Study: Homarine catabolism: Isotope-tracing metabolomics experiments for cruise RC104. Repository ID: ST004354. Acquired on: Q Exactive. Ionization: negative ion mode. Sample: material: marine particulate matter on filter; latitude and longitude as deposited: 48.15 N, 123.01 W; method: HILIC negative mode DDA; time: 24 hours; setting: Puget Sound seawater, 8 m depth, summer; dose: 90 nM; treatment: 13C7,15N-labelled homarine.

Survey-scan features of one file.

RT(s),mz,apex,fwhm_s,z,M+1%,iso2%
1223,97.003,1.3e4,6,-,-,-
1223,126.066,1.2e4,8,-,-,-
1225,117.091,1.1e4,8,-,-,-
1226,61.014,2.0e4,39,-,-,-
1226,168.077,1.7e4,59,-,-,-
1226,356.894,1.2e4,23,-,-,-
1227,212.876,1.7e4,26,-,-,-
1227,257.947,1.7e4,151,-,-,-
1227,264.412,1.4e4,14,-,-,-
1227,206.162,1.3e4,25,-,-,-
1229,211.912,5.5e4,8,-,-,-
1229,172.062,4.0e4,24,-,-,-
1229,211.279,4.0e4,9,-,-,-
1229,133.059,3.1e4,12,-,-,-
1229,180.077,2.8e4,8,-,-,-
1229,176.082,2.4e4,24,-,-,-
1229,200.057,2.3e4,21,-,-,-
1229,296.897,1.9e4,15,-,-,-
1229,143.035,1.8e4,24,-,-,-
1229,156.040,1.7e4,82,-,-,-
1229,287.898,1.7e4,10,-,-,-
1229,182.056,1.7e4,9,-,-,-
1229,229.084,1.4e4,7,-,-,-
1229,230.104,1.4e4,26,-,-,-
1229,229.915,1.4e4,21,-,-,-
1229,157.010,1.4e4,23,-,-,-
1229,237.089,1.4e4,10,-,-,-
1229,196.062,1.3e4,12,-,-,-
1229,227.057,1.2e4,29,-,-,-
1230,121.028,3.0e4,18,-,-,-
1230,203.928,3.0e4,12,-,-,-
1230,232.083,1.5e4,10,-,-,-
1230,235.121,1.4e4,20,-,-,-
1231,220.916,2.3e4,54,-,-,-
1231,212.123,1.7e4,66,-,-,-
1231,265.910,1.5e4,14,-,-,-
1232,253.902,3.1e4,21,-,-,-
1232,193.972,1.4e4,97,-,-,-
1234,219.088,1.2e4,10,-,-,-
1234,211.786,1.2e4,19,-,-,-
1235,274.909,2.6e4,49,-,-,-
1235,263.900,1.3e4,13,-,-,-
1235,84.044,1.2e4,6,-,-,-
1235,237.124,1.2e4,16,-,-,-
1236,295.887,2.2e4,28,-,-,-
1236,271.901,1.4e4,14,-,-,-
1238,158.035,2.1e4,38,-,-,-
1238,207.088,1.6e4,10,-,-,-
1239,61.004,1.2e4,25,-,-,-
1240,61.115,7.7e4,10,-,-,-
1240,280.905,3.7e4,10,-,-,-
1240,212.018,3.5e4,40,-,-,-
1240,121.028,2.9e4,10,-,-,-
1240,263.911,1.6e4,37,-,-,-
1240,211.066,1.3e4,14,-,-,-
1240,235.121,1.2e4,21,-,-,-
1242,61.017,8.8e4,5,-,-,-
1242,157.011,1.8e4,13,-,-,-
1242,248.965,1.2e4,8,-,-,-
1243,94.003,5.0e4,18,-,-,-
1243,171.138,1.5e4,26,-,-,-
1243,109.003,1.5e4,23,-,-,-
1243,82.048,1.3e4,23,-,-,-
1246,274.922,1.3e4,16,-,-,-
1246,256.236,1.2e4,37,-,-,-
1247,114.018,5.8e4,50,-,-,-
1247,196.062,1.6e4,24,-,-,-
1247,132.038,1.2e4,27,-,-,-
1247,182.056,1.2e4,25,-,-,-
1247,149.071,1.2e4,9,-,-,-
1248,211.912,4.6e4,10,-,-,-
1248,199.938,1.9e4,25,-,-,-
1248,217.072,1.7e4,18,-,-,-
1248,215.067,1.2e4,9,-,-,-
1248,227.057,1.1e4,9,-,-,-
1249,97.003,1.9e4,18,-,-,-
1249,288.958,1.3e4,20,-,-,-
1251,119.024,6.9e4,32,-,-,-
1251,144.056,5.7e4,22,-,-,-
1251,164.082,3.3e4,10,-,-,-
1251,158.046,3.0e4,39,-,-,-
1251,108.038,2.8e4,29,-,-,-
1251,165.077,2.8e4,28,-,-,-
1251,162.077,2.3e4,22,-,-,-
1251,210.078,2.0e4,30,-,-,-
1251,137.054,1.8e4,14,-,-,-
1251,174.077,1.8e4,103,-,-,-
1251,218.104,1.6e4,15,-,-,-
1251,121.059,1.6e4,33,-,-,-
1251,211.073,1.6e4,24,-,-,-
1251,180.041,1.2e4,16,-,-,-
1252,202.073,4.5e4,24,-,-,-
1252,198.078,4.0e4,14,-,-,-
1252,92.974,2.1e4,16,-,-,-
1252,200.057,2.0e4,27,-,-,-
1252,136.939,1.4e4,22,-,-,-
1252,169.051,1.3e4,19,-,-,-
1252,241.084,1.3e4,20,-,-,-
1252,181.072,1.3e4,23,-,-,-
1252,218.068,1.2e4,18,-,-,-
1252,83.032,1.2e4,18,-,-,-
1253,61.115,7.4e4,8,-,-,-
1253,225.089,1.8e4,19,-,-,-
1253,228.069,1.7e4,14,-,-,-
1253,154.086,1.4e4,14,-,-,-
1255,304.886,1.7e4,7,-,-,-
1255,212.123,1.4e4,15,-,-,-
1255,284.267,1.1e4,10,-,-,-
1256,122.071,1.9e4,55,-,-,-
1256,61.002,1.5e4,79,-,-,-
1256,126.018,1.4e4,52,-,-,-
1256,123.038,1.4e4,30,-,-,-
1256,137.071,1.3e4,19,-,-,-
1256,144.019,1.3e4,20,-,-,-
1256,114.055,1.2e4,14,-,-,-
1257,117.019,4.1e4,21,-,-,-
1257,216.088,3.4e4,37,-,-,-
1257,123.030,1.7e4,13,-,-,-
1257,199.073,1.5e4,15,-,-,-
1257,158.054,1.5e4,15,-,-,-
1257,124.014,1.4e4,15,-,-,-
1257,135.038,1.3e4,22,-,-,-
1257,124.039,1.3e4,16,-,-,-
1257,219.088,1.2e4,15,-,-,-
1257,255.100,1.1e4,17,-,-,-
1259,121.028,2.7e4,23,-,-,-
1259,282.897,1.8e4,29,-,-,-
1259,185.046,1.3e4,31,-,-,-
1260,74.023,6.4e4,155,-,-,-
1260,76.987,4.7e4,7,-,-,-
1260,93.044,1.5e4,89,-,-,-
1260,148.062,1.2e4,19,-,-,-
1260,269.901,1.2e4,13,-,-,-
1260,136.014,1.1e4,14,-,-,-
1261,160.051,7.1e4,23,-,-,-
1261,161.046,5.6e4,23,-,-,-
1261,112.039,3.8e4,58,-,-,-
1261,94.040,3.0e4,10,-,-,-
1261,188.057,2.6e4,24,-,-,-
1261,149.034,2.2e4,32,-,-,-
1261,176.057,2.2e4,20,-,-,-
1261,159.030,2.2e4,40,-,-,-
1261,183.067,2.0e4,62,-,-,-
1261,190.061,1.9e4,37,-,-,-
1261,230.104,1.8e4,24,-,-,-
1261,167.056,1.7e4,32,-,-,-
1261,242.921,1.6e4,6,-,-,-
1261,243.099,1.6e4,24,-,-,-
1261,164.065,1.6e4,18,-,-,-
1261,118.003,1.6e4,53,-,-,-
1261,119.035,1.5e4,26,-,-,-
1261,106.048,1.5e4,42,-,-,-
1261,338.896,1.3e4,32,-,-,-
1261,295.887,1.3e4,9,-,-,-
1261,139.061,1.3e4,18,-,-,-
1261,123.066,1.2e4,9,-,-,-
1261,92.013,1.2e4,15,-,-,-
1261,130.050,1.1e4,8,-,-,-
1262,262.901,1.8e4,10,-,-,-
1262,275.891,1.2e4,9,-,-,-
1264,258.944,2.1e4,55,-,-,-
1265,141.000,6.4e4,55,-,-,-
1265,212.236,4.0e4,14,-,-,-
1265,157.011,1.9e4,11,-,-,-
1265,324.883,1.2e4,26,-,-,-
1265,340.916,1.2e4,19,-,-,-
1265,76.997,1.1e4,27,-,-,-
1266,61.036,2.8e4,14,-,-,-
1267,211.279,4.4e4,15,-,-,-
1267,215.993,2.4e4,24,-,-,-
1267,261.913,2.0e4,26,-,-,-
1267,153.066,1.7e4,17,-,-,-
1267,112.050,1.4e4,33,-,-,-
1267,249.912,1.2e4,15,-,-,-
1268,254.912,1.8e4,62,-,-,-
1270,232.924,2.2e4,103,-,-,-
1270,237.124,1.3e4,11,-,-,-
1270,192.077,1.2e4,5,-,-,-
1271,158.035,2.1e4,6,-,-,-
1271,71.012,1.9e4,21,-,-,-
1271,203.057,1.8e4,55,-,-,-
1271,275.409,1.2e4,24,-,-,-
1271,121.003,1.1e4,13,-,-,-
1272,187.930,1.5e4,33,-,-,-
1272,136.978,1.4e4,28,-,-,-
1273,212.132,3.0e4,62,-,-,-
1273,200.953,1.6e4,31,-,-,-
1273,157.010,1.4e4,19,-,-,-
1275,158.016,1.1e4,10,-,-,-
1276,212.025,1.8e4,93,-,-,-
1276,83.993,1.2e4,12,-,-,-
1276,241.895,1.2e4,10,-,-,-
1277,275.891,1.5e4,8,-,-,-
1279,262.901,1.7e4,8,-,-,-
1280,199.938,1.5e4,33,-,-,-
1280,164.065,1.5e4,9,-,-,-
1280,172.969,1.4e4,38,-,-,-
1281,96.019,1.2e4,27,-,-,-
1283,121.028,2.9e4,21,-,-,-
1283,271.900,1.8e4,19,-,-,-
1284,245.913,2.8e4,21,-,-,-
1284,212.362,1.1e4,10,-,-,-
1284,227.201,1.1e4,10,-,-,-
1285,105.935,1.7e4,17,-,-,-
1285,211.786,1.1e4,9,-,-,-
1286,212.927,1.5e4,16,-,-,-
1286,199.170,1.2e4,28,-,-,-
1288,157.051,7.0e4,21,-,-,-
1288,182.056,1.5e4,13,-,-,-
1288,196.062,1.4e4,17,-,-,-
1288,126.018,1.4e4,20,-,-,-
1288,165.018,1.3e4,23,-,-,-
1288,122.023,1.3e4,20,-,-,-
1289,256.236,1.3e4,26,-,-,-
1290,61.017,9.0e4,10,-,-,-
1290,271.900,2.0e4,15,-,-,-
1290,157.011,1.7e4,23,-,-,-
1290,288.958,1.3e4,10,-,-,-
1292,61.017,7.5e4,9,-,-,-
1292,314.881,2.9e4,32,-,-,-
1292,322.918,2.0e4,38,-,-,-
1292,316.901,1.7e4,50,-,-,-
1292,133.943,1.4e4,10,-,-,-
1293,61.001,8.0e4,9,-,-,-
1293,85.003,1.8e4,9,-,-,-
1293,121.003,1.6e4,13,-,-,-
1293,176.082,1.5e4,19,-,-,-
1293,217.072,1.4e4,8,-,-,-
1293,127.014,1.3e4,19,-,-,-
1293,90.932,1.2e4,12,-,-,-
1294,211.912,4.3e4,12,-,-,-
1294,122.966,3.0e4,9,-,-,-
1295,190.061,1.2e4,10,-,-,-
1297,136.939,1.7e4,22,-,-,-
1298,272.924,5.5e4,438,-,-,-
1299,203.928,2.7e4,22,-,-,-
1299,135.981,2.6e4,14,-,-,-
1299,286.888,2.6e4,14,-,-,-
1299,248.965,1.6e4,14,-,-,-
1301,283.636,4.6e4,485,-,-,-
1301,283.631,2.8e4,90,-,-,-
1301,211.787,1.6e4,10,-,-,-
1301,199.169,1.2e4,14,-,-,-
1302,61.025,2.7e4,28,-,-,-
1302,230.104,1.9e4,25,-,-,-
1302,265.910,1.9e4,65,-,-,-
1302,263.911,1.8e4,13,-,-,-
1302,295.887,1.8e4,14,-,-,-
1302,298.903,1.8e4,47,-,-,-
1302,235.121,1.6e4,13,-,-,-
1302,207.088,1.4e4,10,-,-,-
1302,114.055,1.4e4,42,-,-,-
1302,126.066,1.2e4,13,-,-,-
1302,108.027,1.2e4,13,-,-,-
1303,148.112,5.4e4,40,-,-,-
1303,117.019,3.8e4,10,-,-,-
1303,61.001,3.8e4,5,-,-,-
1303,212.133,3.7e4,26,-,-,-
1303,112.998,2.3e4,20,-,-,-
1303,249.912,1.8e4,13,-,-,-
1303,168.960,1.5e4,38,-,-,-
1303,135.038,1.4e4,15,-,-,-
1303,137.071,1.3e4,14,-,-,-
1303,83.032,1.1e4,11,-,-,-
1304,212.017,4.8e4,21,-,-,-
1304,198.955,4.5e4,59,-,-,-
1304,156.907,2.4e4,15,-,-,-
1304,76.997,1.4e4,25,-,-,-
1304,98.948,1.3e4,12,-,-,-
1305,211.278,8.6e4,7,-,-,-
1305,212.874,8.4e4,25,-,-,-
1305,121.028,3.5e4,24,-,-,-
1305,212.026,2.3e4,54,-,-,-
1305,164.065,2.1e4,11,-,-,-
1305,274.922,2.0e4,77,-,-,-
1305,158.071,2.0e4,36,-,-,-
1305,270.065,1.8e4,14,-,-,-
1305,167.056,1.8e4,28,-,-,-
1305,200.057,1.7e4,22,-,-,-
1305,122.023,1.6e4,10,-,-,-
1305,338.896,1.5e4,36,-,-,-
1305,123.687,1.4e4,55,-,-,-
1307,61.016,7.9e4,8,-,-,-
1307,186.078,7.8e4,14,-,-,-
1307,143.035,2.4e4,23,-,-,-
1307,261.913,1.8e4,14,-,-,-
1307,157.010,1.8e4,9,-,-,-
1307,131.043,1.7e4,12,-,-,-
1308,94.003,6.9e4,23,-,-,-
1308,172.070,1.9e4,11,-,-,-
1309,212.131,5.1e4,37,-,-,-
1309,61.036,4.6e4,34,-,-,-
1309,250.922,2.2e4,13,-,-,-
1309,146.024,2.1e4,14,-,-,-
1309,199.938,1.8e4,15,-,-,-
1309,212.123,1.7e4,44,-,-,-
1310,212.239,2.0e4,11,-,-,-
1310,316.901,1.6e4,10,-,-,-
1310,193.972,1.2e4,15,-,-,-
1310,160.070,1.1e4,6,-,-,-
1312,211.279,5.3e4,14,-,-,-
1312,257.947,1.4e4,42,-,-,-
1313,76.003,6.2e4,9,-,-,-
1313,211.786,1.7e4,5,-,-,-
1313,123.664,1.3e4,127,-,-,-
1314,132.030,1.8e4,18,-,-,-
1314,227.057,1.6e4,15,-,-,-
1314,264.943,1.4e4,14,-,-,-
1315,136.014,2.4e4,10,-,-,-
1315,157.010,2.3e4,10,-,-,-
1315,61.004,1.6e4,19,-,-,-
1315,165.066,1.2e4,8,-,-,-
1315,200.953,1.1e4,15,-,-,-
1317,154.061,3.3e4,20,-,-,-
1317,261.913,2.4e4,26,-,-,-
1317,171.138,1.8e4,106,-,-,-
1317,356.894,1.6e4,24,-,-,-
1317,270.065,1.5e4,14,-,-,-
1317,283.880,1.2e4,12,-,-,-
1318,135.066,3.5e4,21,-,-,-
1318,273.925,2.1e4,26,-,-,-
1318,83.993,1.5e4,35,-,-,-
1318,92.974,1.3e4,10,-,-,-
1320,199.073,1.6e4,28,-,-,-
1320,304.886,1.6e4,25,-,-,-
1320,143.045,1.5e4,42,-,-,-
1322,61.017,7.8e4,7,-,-,-
1322,71.012,1.4e4,25,-,-,-
1322,123.901,1.3e4,31,-,-,-
1322,194.056,1.2e4,15,-,-,-
1323,85.028,3.1e4,76,-,-,-
1323,125.071,2.8e4,12,-,-,-
1323,118.003,2.6e4,7,-,-,-
1323,121.059,2.4e4,17,-,-,-
1323,169.051,2.3e4,19,-,-,-
1323,119.035,2.3e4,16,-,-,-
1323,225.089,2.3e4,41,-,-,-
1323,258.944,2.1e4,28,-,-,-
1323,199.062,2.1e4,15,-,-,-
1323,148.062,1.9e4,33,-,-,-
1323,229.084,1.5e4,10,-,-,-
1323,114.055,1.4e4,7,-,-,-
1323,167.045,1.4e4,14,-,-,-
1324,158.016,1.6e4,10,-,-,-
1325,123.038,2.2e4,18,-,-,-
1325,232.084,2.2e4,33,-,-,-
1325,218.068,2.0e4,18,-,-,-
1325,119.048,1.9e4,16,-,-,-
1325,92.013,1.7e4,30,-,-,-
1325,211.073,1.5e4,9,-,-,-
1327,117.045,2.7e4,19,-,-,-
1327,152.082,1.6e4,22,-,-,-
1327,211.062,1.4e4,8,-,-,-
1327,112.058,1.2e4,10,-,-,-
1329,314.881,2.2e4,18,-,-,-
1329,242.921,1.3e4,10,-,-,-
1329,306.899,1.2e4,11,-,-,-
1331,121.028,2.7e4,9,-,-,-
1331,203.928,2.2e4,62,-,-,-
1331,232.964,1.5e4,12,-,-,-
1331,154.025,1.2e4,19,-,-,-
1333,245.913,2.6e4,62,-,-,-
1333,256.236,1.9e4,13,-,-,-
1333,136.978,1.7e4,28,-,-,-
1333,322.918,1.7e4,41,-,-,-
1334,264.943,1.9e4,28,-,-,-
1334,255.100,1.6e4,13,-,-,-
1334,93.027,1.4e4,20,-,-,-
1334,98.948,1.2e4,17,-,-,-
1334,164.057,1.2e4,19,-,-,-
1336,131.997,1.4e4,9,-,-,-
1337,282.898,1.7e4,16,-,-,-
1337,254.912,1.7e4,25,-,-,-
1337,126.055,1.1e4,17,-,-,-
1339,198.078,5.2e4,22,-,-,-
1339,180.040,2.6e4,11,-,-,-
1339,157.010,2.1e4,40,-,-,-
1339,220.083,2.1e4,26,-,-,-
1339,155.035,1.8e4,42,-,-,-
1339,244.083,1.5e4,11,-,-,-
1339,221.067,1.4e4,11,-,-,-
1340,241.084,1.3e4,16,-,-,-
1341,232.924,2.1e4,17,-,-,-
1341,230.068,1.6e4,20,-,-,-
1341,92.974,1.4e4,28,-,-,-
1341,270.065,1.3e4,14,-,-,-
1344,199.170,1.7e4,28,-,-,-
1346,295.887,1.9e4,15,-,-,-
1346,139.014,1.1e4,6,-,-,-
1346,271.900,1.4e4,26,-,-,-
1347,105.935,1.4e4,14,-,-,-
1349,211.912,4.7e4,12,-,-,-
1349,214.933,3.8e4,94,-,-,-
1349,298.903,1.8e4,48,-,-,-
1349,187.930,1.2e4,5,-,-,-
1350,212.238,3.1e4,14,-,-,-
1350,261.913,1.2e4,22,-,-,-
1352,96.032,1.4e4,39,-,-,-
1352,176.065,1.3e4,14,-,-,-
1352,199.073,1.2e4,17,-,-,-
